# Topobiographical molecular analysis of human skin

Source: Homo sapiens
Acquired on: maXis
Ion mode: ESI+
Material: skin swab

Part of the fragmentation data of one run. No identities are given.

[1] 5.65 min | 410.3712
MZ 193.2000 intensity 9 | MZ 231.2080 intensity 4 | MZ 249.2249 intensity 19 | MZ 250.2188 intensity 8 | MZ 351.2527 intensity 100 | MZ 352.2542 intensity 21

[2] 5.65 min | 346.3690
MZ 105.0302 intensity 31 | MZ 109.0963 intensity 27 | MZ 137.1312 intensity 26 | MZ 141.0183 intensity 28 | MZ 149.0360 intensity 28 | MZ 163.0757 intensity 93 | MZ 164.0795 intensity 27 | MZ 179.0047 intensity 28 | MZ 213.1631 intensity 27 | MZ 228.0470 intensity 27 | MZ 247.0604 intensity 29 | MZ 293.2278 intensity 26 | MZ 310.3155 intensity 65 | MZ 328.3203 intensity 100

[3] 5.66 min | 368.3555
MZ 106.0870 intensity 15 | MZ 121.1023 intensity 15 | MZ 127.0736 intensity 14 | MZ 129.0761 intensity 15 | MZ 144.0255 intensity 17 | MZ 160.9974 intensity 14 | MZ 261.1497 intensity 15 | MZ 275.0557 intensity 16 | MZ 278.0744 intensity 15 | MZ 307.2624 intensity 76 | MZ 308.2637 intensity 19 | MZ 347.1450 intensity 15 | MZ 365.1309 intensity 22 | MZ 366.1406 intensity 100

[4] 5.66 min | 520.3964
MZ 98.9859 intensity 16 | MZ 104.1074 intensity 26 | MZ 105.0341 intensity 38 | MZ 117.0920 intensity 53 | MZ 122.0897 intensity 17 | MZ 124.9994 intensity 30 | MZ 149.0967 intensity 21 | MZ 163.0749 intensity 95 | MZ 164.0794 intensity 18 | MZ 184.0712 intensity 100 | MZ 221.1135 intensity 33 | MZ 265.1045 intensity 20 | MZ 369.1344 intensity 26 | MZ 517.3104 intensity 28

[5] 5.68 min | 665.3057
MZ 121.0682 intensity 7 | MZ 123.9863 intensity 6 | MZ 133.1006 intensity 6 | MZ 145.1036 intensity 6 | MZ 261.1176 intensity 6 | MZ 337.1048 intensity 48 | MZ 338.1049 intensity 19 | MZ 351.1203 intensity 100 | MZ 351.2072 intensity 6 | MZ 352.1227 intensity 28 | MZ 353.1314 intensity 12 | MZ 364.2272 intensity 6 | MZ 401.7035 intensity 8 | MZ 663.2880 intensity 8

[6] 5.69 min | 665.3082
MZ 135.0830 intensity 12 | MZ 147.1129 intensity 12 | MZ 282.1175 intensity 7 | MZ 337.1040 intensity 52 | MZ 337.1610 intensity 8 | MZ 338.1084 intensity 13 | MZ 339.1107 intensity 11 | MZ 343.6574 intensity 7 | MZ 351.1209 intensity 100 | MZ 352.1217 intensity 36 | MZ 353.1287 intensity 12 | MZ 374.2060 intensity 9 | MZ 403.1956 intensity 7 | MZ 539.3051 intensity 7

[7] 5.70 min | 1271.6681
MZ 469.2715 intensity 41 | MZ 529.2941 intensity 38 | MZ 851.3847 intensity 48 | MZ 911.3989 intensity 40 | MZ 1031.4396 intensity 66 | MZ 1091.4656 intensity 71 | MZ 1092.4717 intensity 66 | MZ 1151.4884 intensity 100 | MZ 1152.4872 intensity 81 | MZ 1153.4957 intensity 45 | MZ 1211.4957 intensity 91 | MZ 1211.5242 intensity 46 | MZ 1212.5209 intensity 77 | MZ 1268.5917 intensity 39

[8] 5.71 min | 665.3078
MZ 129.1012 intensity 5 | MZ 193.1293 intensity 7 | MZ 213.0096 intensity 5 | MZ 272.2211 intensity 5 | MZ 337.1043 intensity 100 | MZ 338.1057 intensity 21 | MZ 351.1200 intensity 82 | MZ 352.1248 intensity 20 | MZ 353.1257 intensity 6 | MZ 365.2187 intensity 6 | MZ 392.7094 intensity 5 | MZ 429.2206 intensity 7 | MZ 444.2443 intensity 6 | MZ 661.9428 intensity 5

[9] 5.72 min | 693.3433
MZ 100.0471 intensity 7 | MZ 184.1487 intensity 10 | MZ 275.1781 intensity 7 | MZ 337.1100 intensity 8 | MZ 347.2049 intensity 11 | MZ 351.1184 intensity 46 | MZ 352.1237 intensity 8 | MZ 365.1371 intensity 100 | MZ 366.1342 intensity 23 | MZ 385.1850 intensity 9 | MZ 420.7121 intensity 7 | MZ 658.3415 intensity 8 | MZ 691.3890 intensity 12 | MZ 693.3527 intensity 9

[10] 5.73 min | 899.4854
MZ 105.0682 intensity 49 | MZ 117.0709 intensity 50 | MZ 141.0691 intensity 50 | MZ 147.1183 intensity 50 | MZ 222.1353 intensity 47 | MZ 277.1938 intensity 52 | MZ 337.2162 intensity 100 | MZ 338.2159 intensity 50 | MZ 479.2430 intensity 75 | MZ 539.2659 intensity 53 | MZ 599.2908 intensity 48 | MZ 719.3113 intensity 59 | MZ 819.3892 intensity 46 | MZ 895.4284 intensity 54

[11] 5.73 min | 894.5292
MZ 91.0518 intensity 37 | MZ 117.0695 intensity 34 | MZ 141.0679 intensity 29 | MZ 143.0864 intensity 56 | MZ 171.1121 intensity 30 | MZ 198.1380 intensity 29 | MZ 221.1284 intensity 32 | MZ 277.1923 intensity 27 | MZ 337.2210 intensity 66 | MZ 397.2389 intensity 41 | MZ 457.2609 intensity 56 | MZ 517.2764 intensity 49 | MZ 817.3889 intensity 100 | MZ 818.3879 intensity 43

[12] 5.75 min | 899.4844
MZ 117.0684 intensity 49 | MZ 129.0692 intensity 62 | MZ 157.0997 intensity 49 | MZ 199.1447 intensity 49 | MZ 277.1943 intensity 51 | MZ 278.1997 intensity 45 | MZ 337.2181 intensity 56 | MZ 338.2139 intensity 45 | MZ 538.6352 intensity 42 | MZ 539.2581 intensity 53 | MZ 583.3318 intensity 47 | MZ 599.2762 intensity 100 | MZ 659.3038 intensity 43 | MZ 895.4340 intensity 62

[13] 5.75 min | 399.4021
MZ 159.0766 intensity 7 | MZ 209.1474 intensity 6 | MZ 216.0115 intensity 6 | MZ 227.0505 intensity 5 | MZ 269.1917 intensity 6 | MZ 296.2947 intensity 100 | MZ 297.2985 intensity 37 | MZ 328.1390 intensity 6 | MZ 339.2555 intensity 13 | MZ 340.2577 intensity 6 | MZ 363.2072 intensity 6 | MZ 365.6819 intensity 6 | MZ 383.2830 intensity 16 | MZ 384.2898 intensity 6

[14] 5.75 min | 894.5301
MZ 117.0688 intensity 27 | MZ 143.0862 intensity 27 | MZ 145.1021 intensity 30 | MZ 159.1190 intensity 35 | MZ 207.1153 intensity 30 | MZ 211.1476 intensity 32 | MZ 277.1935 intensity 27 | MZ 337.2191 intensity 43 | MZ 457.2609 intensity 29 | MZ 539.2516 intensity 29 | MZ 719.3183 intensity 31 | MZ 757.3638 intensity 26 | MZ 817.3829 intensity 100 | MZ 818.4012 intensity 36

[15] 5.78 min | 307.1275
MZ 105.0316 intensity 10 | MZ 129.0694 intensity 13 | MZ 154.0937 intensity 9 | MZ 163.0745 intensity 37 | MZ 164.0775 intensity 10 | MZ 165.0914 intensity 19 | MZ 171.1025 intensity 12 | MZ 177.1309 intensity 13 | MZ 179.1059 intensity 14 | MZ 245.1928 intensity 26 | MZ 263.2010 intensity 14 | MZ 291.1962 intensity 100 | MZ 292.2003 intensity 20 | MZ 305.1593 intensity 11

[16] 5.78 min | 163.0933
MZ 105.0327 intensity 100 | MZ 106.0363 intensity 6 | MZ 115.0523 intensity 6 | MZ 135.0412 intensity 5 | MZ 139.9790 intensity 4 | MZ 140.0308 intensity 5

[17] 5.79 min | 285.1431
MZ 105.0338 intensity 56 | MZ 135.1152 intensity 7 | MZ 153.1342 intensity 7 | MZ 163.0747 intensity 100 | MZ 163.1107 intensity 7 | MZ 164.0805 intensity 10 | MZ 165.0794 intensity 6 | MZ 191.0678 intensity 6 | MZ 217.1936 intensity 9 | MZ 231.1409 intensity 7 | MZ 235.2011 intensity 7 | MZ 244.1184 intensity 7 | MZ 251.2129 intensity 12 | MZ 266.1697 intensity 7

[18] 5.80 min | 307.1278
MZ 105.0314 intensity 32 | MZ 107.0480 intensity 10 | MZ 125.1001 intensity 13 | MZ 153.0942 intensity 13 | MZ 163.0749 intensity 100 | MZ 164.0769 intensity 12 | MZ 164.1050 intensity 8 | MZ 179.1079 intensity 9 | MZ 247.1979 intensity 8 | MZ 263.2009 intensity 18 | MZ 273.1858 intensity 7 | MZ 289.1744 intensity 9 | MZ 291.1958 intensity 56 | MZ 292.1936 intensity 11

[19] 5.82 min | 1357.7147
MZ 878.3914 intensity 35 | MZ 997.4349 intensity 27 | MZ 1117.4788 intensity 48 | MZ 1118.4907 intensity 28 | MZ 1119.5022 intensity 27 | MZ 1177.5094 intensity 52 | MZ 1178.5149 intensity 45 | MZ 1237.5221 intensity 70 | MZ 1238.5245 intensity 59 | MZ 1240.5327 intensity 33 | MZ 1297.5448 intensity 100 | MZ 1298.5502 intensity 72 | MZ 1299.5465 intensity 31 | MZ 1354.5779 intensity 25

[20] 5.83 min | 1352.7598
MZ 245.1420 intensity 32 | MZ 270.1373 intensity 29 | MZ 435.2727 intensity 48 | MZ 437.2809 intensity 24 | MZ 555.3107 intensity 32 | MZ 735.3846 intensity 26 | MZ 1117.4810 intensity 37 | MZ 1118.5055 intensity 30 | MZ 1177.4855 intensity 55 | MZ 1178.4855 intensity 38 | MZ 1237.5133 intensity 58 | MZ 1238.5166 intensity 39 | MZ 1297.5397 intensity 100 | MZ 1298.5542 intensity 38

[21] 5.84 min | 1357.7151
MZ 195.1141 intensity 28 | MZ 735.3638 intensity 29 | MZ 1058.4822 intensity 31 | MZ 1117.4784 intensity 55 | MZ 1177.5017 intensity 72 | MZ 1178.5182 intensity 73 | MZ 1179.5449 intensity 28 | MZ 1237.5221 intensity 73 | MZ 1238.5188 intensity 38 | MZ 1239.5198 intensity 34 | MZ 1297.5486 intensity 92 | MZ 1298.5419 intensity 100 | MZ 1299.5605 intensity 33 | MZ 1353.6124 intensity 29

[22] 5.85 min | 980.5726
MZ 131.0856 intensity 40 | MZ 141.0712 intensity 37 | MZ 167.0855 intensity 63 | MZ 181.0977 intensity 50 | MZ 183.1178 intensity 38 | MZ 194.1141 intensity 40 | MZ 221.1301 intensity 58 | MZ 236.1537 intensity 38 | MZ 303.2109 intensity 57 | MZ 363.2330 intensity 66 | MZ 565.2731 intensity 100 | MZ 745.3424 intensity 50 | MZ 805.3644 intensity 40 | MZ 903.4238 intensity 88

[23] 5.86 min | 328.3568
MZ 105.0310 intensity 8 | MZ 127.0759 intensity 7 | MZ 137.1309 intensity 7 | MZ 149.0567 intensity 21 | MZ 159.1184 intensity 8 | MZ 227.8938 intensity 8 | MZ 269.2633 intensity 8 | MZ 280.3010 intensity 24 | MZ 281.3045 intensity 11 | MZ 292.2939 intensity 10 | MZ 309.2466 intensity 10 | MZ 310.3091 intensity 100 | MZ 311.3145 intensity 33 | MZ 311.3739 intensity 7

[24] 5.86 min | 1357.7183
MZ 169.1007 intensity 26 | MZ 245.1391 intensity 32 | MZ 1057.4644 intensity 32 | MZ 1117.4875 intensity 46 | MZ 1118.4678 intensity 39 | MZ 1177.5029 intensity 74 | MZ 1178.5128 intensity 43 | MZ 1237.5237 intensity 76 | MZ 1238.5262 intensity 74 | MZ 1297.5662 intensity 100 | MZ 1298.5546 intensity 82 | MZ 1299.5389 intensity 45 | MZ 1300.5537 intensity 32 | MZ 1354.6136 intensity 55

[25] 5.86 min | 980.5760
MZ 91.0526 intensity 42 | MZ 105.0722 intensity 34 | MZ 117.0722 intensity 32 | MZ 129.0704 intensity 39 | MZ 145.0969 intensity 33 | MZ 169.1005 intensity 34 | MZ 179.0809 intensity 38 | MZ 247.1463 intensity 33 | MZ 249.1616 intensity 34 | MZ 261.1593 intensity 35 | MZ 265.1588 intensity 34 | MZ 303.2111 intensity 53 | MZ 903.4185 intensity 100 | MZ 904.4258 intensity 37

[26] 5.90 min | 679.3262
MZ 337.1049 intensity 100 | MZ 337.1996 intensity 4 | MZ 338.1051 intensity 27 | MZ 365.1348 intensity 60 | MZ 366.1394 intensity 15

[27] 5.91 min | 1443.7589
MZ 144.0898 intensity 26 | MZ 462.2867 intensity 31 | MZ 1083.4546 intensity 26 | MZ 1144.5215 intensity 30 | MZ 1203.5052 intensity 31 | MZ 1264.5515 intensity 31 | MZ 1323.5579 intensity 44 | MZ 1324.5463 intensity 42 | MZ 1325.5599 intensity 65 | MZ 1383.5914 intensity 100 | MZ 1384.5742 intensity 82 | MZ 1385.5891 intensity 70 | MZ 1439.6436 intensity 29 | MZ 1440.6515 intensity 31

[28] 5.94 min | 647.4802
MZ 91.0548 intensity 55 | MZ 105.0666 intensity 36 | MZ 116.0182 intensity 41 | MZ 119.0908 intensity 41 | MZ 121.1028 intensity 65 | MZ 149.0942 intensity 39 | MZ 149.1344 intensity 42 | MZ 187.1499 intensity 57 | MZ 199.1095 intensity 43 | MZ 337.1044 intensity 100 | MZ 365.1349 intensity 75 | MZ 630.3903 intensity 65 | MZ 631.3896 intensity 50 | MZ 645.3906 intensity 40

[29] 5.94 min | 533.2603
MZ 105.0343 intensity 24 | MZ 141.0915 intensity 6 | MZ 203.0253 intensity 6 | MZ 263.0733 intensity 7 | MZ 293.1291 intensity 6 | MZ 327.0557 intensity 6 | MZ 362.1263 intensity 100 | MZ 363.1362 intensity 14 | MZ 364.1261 intensity 13 | MZ 399.1077 intensity 8 | MZ 503.1357 intensity 26 | MZ 521.1379 intensity 11 | MZ 524.9678 intensity 6 | MZ 531.3667 intensity 25

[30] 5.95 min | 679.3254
MZ 337.1057 intensity 100 | MZ 338.1063 intensity 35 | MZ 339.1096 intensity 6 | MZ 365.1364 intensity 93 | MZ 366.1393 intensity 26 | MZ 367.1424 intensity 4
